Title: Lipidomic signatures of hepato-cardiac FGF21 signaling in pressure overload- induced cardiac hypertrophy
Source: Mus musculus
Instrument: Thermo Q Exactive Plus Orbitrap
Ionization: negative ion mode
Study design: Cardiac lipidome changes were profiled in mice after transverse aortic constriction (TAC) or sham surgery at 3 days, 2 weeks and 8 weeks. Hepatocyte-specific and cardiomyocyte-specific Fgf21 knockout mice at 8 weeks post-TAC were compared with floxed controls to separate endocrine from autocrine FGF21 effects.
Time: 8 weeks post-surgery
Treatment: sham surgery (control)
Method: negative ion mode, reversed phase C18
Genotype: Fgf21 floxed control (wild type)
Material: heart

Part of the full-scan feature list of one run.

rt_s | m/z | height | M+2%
532 | 342.8556 | 9.9e4 | -
532 | 175.8877 | 7.7e4 | -
532 | 234.9996 | 7.1e4 | -
532 | 178.9767 | 6.8e4 | -
532 | 365.0247 | 6.5e4 | -
533 | 180.9724 | 1.0e5 | -
533 | 373.0110 | 8.0e4 | -
533 | 865.4533 | 6.9e4 | -
533 | 231.0047 | 6.2e4 | -
534 | 355.0203 | 1.1e5 | -
534 | 182.9864 | 6.4e4 | -
535 | 158.8849 | 2.7e5 | -
535 | 804.5565 | 2.2e5 | -
535 | 154.9730 | 8.6e4 | -
535 | 368.9998 | 7.5e4 | -
535 | 341.8579 | 7.0e4 | -
535 | 194.9878 | 6.4e4 | -
535 | 851.5645 | 6.3e4 | -
536 | 219.1133 | 1.1e5 | -
536 | 162.8873 | 8.0e4 | -
536 | 162.9977 | 7.4e4 | -
536 | 212.9972 | 6.9e4 | -
536 | 235.1449 | 6.3e4 | -
538 | 321.0181 | 6.8e4 | -
538 | 840.6225 | 6.0e4 | -
538 | 413.0059 | 6.3e4 | -
539 | 421.0123 | 6.2e4 | -
540 | 178.8575 | 2.1e5 | -
541 | 525.0194 | 6.6e4 | -
541 | 212.9973 | 6.6e4 | -
542 | 212.8450 | 6.3e4 | -
542 | 791.6197 | 1.9e5 | -
542 | 176.8581 | 1.6e5 | -
542 | 463.0227 | 8.0e4 | -
542 | 647.0531 | 7.0e4 | -
542 | 635.0540 | 6.2e4 | -
543 | 629.0253 | 6.0e4 | -
544 | 208.8484 | 1.0e5 | -
544 | 605.0264 | 6.4e4 | -
545 | 914.4713 | 2.7e5 | -
545 | 939.4255 | 2.5e5 | -
545 | 869.4723 | 2.0e5 | -
545 | 865.4744 | 1.1e5 | -
545 | 445.0319 | 8.0e4 | -
545 | 479.0340 | 7.6e4 | -
545 | 495.0289 | 6.2e4 | -
545 | 599.0354 | 6.0e4 | -
546 | 184.8576 | 9.0e4 | -
546 | 780.5560 | 6.3e4 | -
546 | 882.4605 | 3.4e5 | -
546 | 317.0070 | 8.4e4 | -
546 | 211.8462 | 8.0e4 | -
546 | 647.0368 | 7.1e4 | -
546 | 739.0427 | 6.5e4 | -
546 | 747.6170 | 6.5e4 | -
546 | 712.5296 | 6.5e4 | -
546 | 637.0332 | 6.4e4 | -
546 | 503.0163 | 6.3e4 | -
546 | 675.0474 | 6.0e4 | -
547 | 177.8589 | 4.0e5 | -
547 | 762.5669 | 3.8e5 | -
547 | 940.4199 | 3.8e5 | -
547 | 212.8487 | 3.3e5 | -
547 | 864.4705 | 3.1e5 | -
547 | 834.5283 | 2.4e5 | -
547 | 179.8591 | 2.3e5 | -
547 | 158.8918 | 2.3e5 | -
547 | 176.8583 | 2.3e5 | -
547 | 182.8556 | 1.8e5 | -
547 | 206.8500 | 1.7e5 | -
547 | 527.0348 | 9.5e4 | -
547 | 507.0285 | 7.8e4 | -
547 | 509.0444 | 6.9e4 | -
547 | 591.0479 | 6.7e4 | -
547 | 619.0423 | 6.3e4 | -
548 | 210.8479 | 2.0e5 | -
548 | 815.6293 | 2.0e5 | -
548 | 801.5656 | 1.5e5 | -
548 | 179.8560 | 1.3e5 | -
548 | 303.2333 | 7.5e4 | -
548 | 283.2645 | 6.8e4 | -
548 | 571.0410 | 6.3e4 | -
548 | 214.8508 | 1.2e5 | -
548 | 212.9974 | 7.8e4 | -
549 | 180.8549 | 1.3e5 | -
549 | 513.0192 | 8.0e4 | -
549 | 874.4705 | 7.7e4 | -
549 | 431.0160 | 6.6e4 | -
549 | 268.9857 | 6.4e4 | -
549 | 525.0558 | 6.3e4 | -
549 | 627.0295 | 6.1e4 | -
550 | 178.8577 | 4.0e5 | -
550 | 174.8598 | 3.7e5 | -
550 | 209.8491 | 2.1e5 | -
550 | 763.5698 | 1.5e5 | -
550 | 835.5310 | 1.2e5 | -
550 | 214.8458 | 9.1e4 | -
550 | 802.5686 | 9.1e4 | -
550 | 709.6479 | 8.2e4 | -
551 | 892.4815 | 3.1e5 | 17
